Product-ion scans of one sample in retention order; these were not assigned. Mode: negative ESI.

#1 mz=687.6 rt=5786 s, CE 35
301.5 : 24
349.4 : 25
410.3 : 17
414.4 : 26
482.9 : 12
581.2 : 218
642.7 : 999
644.4 : 23
650.5 : 20
652.1 : 13
652.9 : 15
670.1 : 66
671.3 : 103
672.4 : 35
675.8 : 45

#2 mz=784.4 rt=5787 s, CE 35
409.7 : 17
439.2 : 107
440.7 : 18
454.3 : 919
455.3 : 999
458.6 : 21
505.4 : 46
603.6 : 13
711.8 : 23
740.8 : 63
742.9 : 29
748.8 : 80
749.6 : 489
753.2 : 14
759.0 : 47
762.9 : 11
767.2 : 458
784.7 : 28

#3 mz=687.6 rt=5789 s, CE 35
422.5 : 38
480.7 : 10
483.4 : 49
508.1 : 24
514.5 : 14
581.3 : 118
631.0 : 31
642.7 : 999
643.5 : 14
644.6 : 42
652.0 : 80
653.0 : 27
654.3 : 10
670.5 : 100
672.3 : 44
673.1 : 33

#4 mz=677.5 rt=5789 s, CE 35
262.1 : 160
312.2 : 176
348.2 : 164
365.3 : 165
456.8 : 291
510.2 : 445
530.6 : 302
612.4 : 179
624.4 : 151
631.6 : 326
632.5 : 807
634.8 : 397
638.7 : 210
642.6 : 827
643.2 : 571
658.1 : 403
659.0 : 227
660.5 : 999

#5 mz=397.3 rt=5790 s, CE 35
213.4 : 17
267.0 : 31
297.3 : 56
325.5 : 40
327.1 : 73
337.1 : 34
343.4 : 178
345.3 : 24
353.0 : 47
354.3 : 21
355.3 : 101
357.4 : 34
361.3 : 19
363.1 : 150
364.1 : 271
381.3 : 325
382.0 : 999
382.9 : 22

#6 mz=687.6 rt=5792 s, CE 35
379.7 : 11
433.0 : 48
450.4 : 23
479.6 : 32
581.2 : 92
584.7 : 11
632.0 : 30
642.0 : 120
642.7 : 999
644.3 : 25
656.3 : 36
670.1 : 102
671.3 : 55
672.3 : 16
674.8 : 11
680.3 : 12

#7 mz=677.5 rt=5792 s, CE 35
335.2 : 200
347.9 : 149
393.1 : 175
432.4 : 173
494.8 : 483
522.2 : 68
576.0 : 121
593.3 : 53
604.2 : 168
614.2 : 999
632.2 : 923
633.0 : 115
640.4 : 247
642.0 : 705
660.0 : 932
661.2 : 100
661.8 : 64
663.2 : 621

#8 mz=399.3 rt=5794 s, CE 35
152.9 : 32
263.9 : 30
295.3 : 32
304.1 : 39
325.4 : 120
327.6 : 40
336.8 : 49
339.4 : 46
341.2 : 46
343.4 : 298
345.1 : 67
353.2 : 112
355.3 : 186
363.1 : 89
364.0 : 492
371.5 : 18
381.4 : 677
382.0 : 999

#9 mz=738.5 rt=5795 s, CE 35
279.4 : 999
402.3 : 31
455.4 : 58
486.1 : 70
499.1 : 60
502.5 : 81
615.0 : 31
627.5 : 27
631.2 : 90
684.6 : 99
700.1 : 54
711.9 : 31
715.4 : 37
720.0 : 82
721.1 : 97
721.9 : 30
734.4 : 53
738.9 : 180

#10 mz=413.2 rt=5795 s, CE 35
129.0 : 86
281.4 : 76
323.9 : 108
327.5 : 76
339.4 : 951
341.4 : 304
345.9 : 145
357.4 : 196
359.3 : 171
366.9 : 458
368.6 : 160
369.2 : 693
393.1 : 139
395.0 : 561
397.4 : 88
405.1 : 122
410.1 : 125
413.0 : 999

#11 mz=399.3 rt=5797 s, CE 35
243.1 : 15
249.4 : 16
253.2 : 30
257.3 : 15
297.4 : 35
313.1 : 29
325.4 : 65
327.5 : 91
333.4 : 19
343.2 : 44
345.3 : 55
353.4 : 21
355.2 : 155
361.2 : 21
363.9 : 227
371.5 : 15
381.9 : 999
383.3 : 12

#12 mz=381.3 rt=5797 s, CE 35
119.1 : 102
233.2 : 102
253.4 : 55
261.5 : 57
266.7 : 185
281.1 : 70
293.4 : 53
297.1 : 144
323.3 : 84
335.0 : 121
337.1 : 138
337.7 : 60
339.2 : 79
342.2 : 55
345.3 : 112
349.1 : 56
354.0 : 100
363.4 : 999

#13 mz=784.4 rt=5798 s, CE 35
403.1 : 22
412.1 : 24
439.3 : 17
452.3 : 26
454.2 : 999
455.3 : 717
634.9 : 40
660.2 : 14
727.7 : 12
740.3 : 16
745.6 : 35
748.8 : 164
749.5 : 246
757.8 : 17
767.3 : 80
767.9 : 54
769.8 : 26
777.0 : 52

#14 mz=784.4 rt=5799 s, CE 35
354.4 : 19
454.2 : 999
455.3 : 493
457.3 : 10
493.4 : 37
571.2 : 12
711.9 : 14
729.7 : 26
730.8 : 23
738.9 : 12
740.5 : 33
748.6 : 69
749.7 : 243
767.2 : 122
767.8 : 19
768.5 : 33
781.6 : 15
784.6 : 49

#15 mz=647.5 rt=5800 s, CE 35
273.0 : 69
317.1 : 78
347.5 : 66
375.2 : 120
394.1 : 63
408.7 : 91
516.3 : 55
549.4 : 184
563.4 : 107
564.8 : 129
589.7 : 210
593.5 : 853
601.3 : 471
610.2 : 144
611.6 : 132
627.6 : 92
629.3 : 999
630.0 : 127

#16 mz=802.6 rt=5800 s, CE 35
468.6 : 60
481.4 : 50
488.9 : 48
617.1 : 23
642.5 : 41
733.8 : 31
738.8 : 31
742.5 : 353
743.6 : 999
744.3 : 69
745.7 : 39
757.6 : 93
772.0 : 29
775.4 : 52
782.7 : 21
785.5 : 228
786.1 : 67
794.4 : 37

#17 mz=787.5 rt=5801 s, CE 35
405.2 : 38
441.4 : 48
454.3 : 110
455.3 : 63
456.3 : 999
457.4 : 795
523.9 : 30
563.5 : 60
741.6 : 38
742.4 : 50
748.4 : 61
749.5 : 113
750.4 : 167
751.4 : 179
765.0 : 30
767.8 : 30
769.6 : 70
787.6 : 54

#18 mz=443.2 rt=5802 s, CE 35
248.8 : 76
271.2 : 101
277.6 : 148
293.1 : 186
335.2 : 147
337.3 : 151
353.4 : 359
357.2 : 72
381.4 : 180
387.4 : 999
388.4 : 249
389.4 : 292
399.4 : 154
406.5 : 97
407.4 : 265
425.1 : 450
426.0 : 88
433.9 : 154

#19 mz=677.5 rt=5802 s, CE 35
269.4 : 200
366.7 : 458
413.1 : 174
455.3 : 189
569.6 : 178
579.3 : 292
590.8 : 191
594.0 : 298
600.8 : 371
603.3 : 270
615.8 : 221
632.1 : 251
639.5 : 259
641.3 : 171
645.0 : 213
659.4 : 735
660.3 : 999
661.4 : 229

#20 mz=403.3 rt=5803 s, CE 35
135.9 : 39
153.0 : 86
159.3 : 35
313.4 : 48
331.6 : 78
339.2 : 146
343.3 : 55
357.0 : 92
358.1 : 58
358.9 : 108
365.9 : 43
366.9 : 125
369.5 : 34
374.8 : 45
385.2 : 999
386.0 : 85
387.5 : 461
397.2 : 52

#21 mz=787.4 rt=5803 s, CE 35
442.2 : 40
454.5 : 46
455.2 : 76
456.2 : 999
457.3 : 590
458.8 : 19
621.7 : 45
696.6 : 47
703.1 : 16
727.8 : 35
741.5 : 76
743.6 : 20
748.4 : 19
750.0 : 104
751.1 : 77
751.8 : 39
769.5 : 38
770.5 : 32

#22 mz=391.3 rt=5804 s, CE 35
137.0 : 29
189.1 : 26
197.1 : 21
221.1 : 20
300.7 : 32
317.0 : 25
327.4 : 201
337.3 : 209
345.2 : 999
347.3 : 85
349.5 : 22
355.4 : 85
371.4 : 148
372.5 : 111
373.4 : 814
374.5 : 42
375.4 : 215
391.4 : 37

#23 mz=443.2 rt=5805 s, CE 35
176.9 : 52
179.1 : 68
243.2 : 68
259.2 : 86
269.3 : 95
283.0 : 61
293.0 : 65
335.3 : 159
339.3 : 42
345.4 : 65
351.3 : 45
353.5 : 266
387.5 : 999
388.5 : 247
389.3 : 357
396.7 : 84
407.5 : 151
425.3 : 390

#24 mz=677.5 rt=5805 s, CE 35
435.4 : 288
491.5 : 296
543.5 : 760
585.8 : 323
594.8 : 364
609.8 : 900
610.9 : 459
620.1 : 500
624.0 : 331
630.6 : 322
631.2 : 672
634.4 : 979
641.2 : 307
642.1 : 278
658.6 : 653
659.4 : 999
660.9 : 437
677.2 : 475

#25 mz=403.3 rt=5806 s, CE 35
148.9 : 72
152.9 : 41
199.0 : 45
206.8 : 69
247.0 : 40
251.0 : 45
331.4 : 41
339.3 : 422
341.3 : 41
357.4 : 67
359.2 : 127
360.2 : 40
367.9 : 56
375.2 : 94
384.4 : 229
385.3 : 999
387.4 : 699
397.2 : 59

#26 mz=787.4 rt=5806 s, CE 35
389.5 : 71
441.1 : 38
455.5 : 133
456.2 : 999
457.2 : 673
492.0 : 40
521.3 : 47
571.2 : 64
583.4 : 47
740.6 : 99
741.8 : 148
743.0 : 174
749.7 : 142
751.6 : 293
755.4 : 67
759.6 : 118
769.4 : 51
787.5 : 144

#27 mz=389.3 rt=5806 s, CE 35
219.3 : 16
269.4 : 20
296.8 : 17
315.3 : 25
316.9 : 27
319.1 : 21
323.2 : 17
327.2 : 109
329.0 : 17
337.3 : 100
345.2 : 651
346.1 : 31
347.5 : 71
363.4 : 17
371.5 : 60
373.3 : 999
374.4 : 33
375.4 : 117

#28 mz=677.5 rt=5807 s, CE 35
269.2 : 143
393.4 : 84
395.2 : 306
409.7 : 114
519.4 : 176
521.9 : 164
533.6 : 103
537.8 : 122
593.4 : 139
603.5 : 86
613.3 : 481
630.9 : 488
633.7 : 274
641.2 : 140
654.2 : 107
659.3 : 999
660.3 : 498
677.7 : 577

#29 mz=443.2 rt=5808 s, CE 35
277.5 : 112
293.1 : 97
335.3 : 162
337.1 : 186
353.2 : 556
371.3 : 87
376.1 : 94
387.4 : 999
388.2 : 98
389.3 : 127
397.0 : 204
399.4 : 139
400.3 : 85
406.8 : 152
407.5 : 125
415.6 : 89
425.0 : 682
426.0 : 103

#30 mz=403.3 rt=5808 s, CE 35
151.0 : 105
212.9 : 46
260.8 : 39
262.9 : 33
297.3 : 31
317.3 : 29
329.2 : 30
331.3 : 44
335.3 : 29
339.4 : 226
341.4 : 56
345.6 : 75
357.4 : 61
359.4 : 91
369.5 : 36
385.1 : 999
387.3 : 727
403.2 : 34

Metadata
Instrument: LTQ-FT (Thermo Fisher Scientific)
Sample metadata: a blank or control run
Dataset: LC-MS analysis of parsley
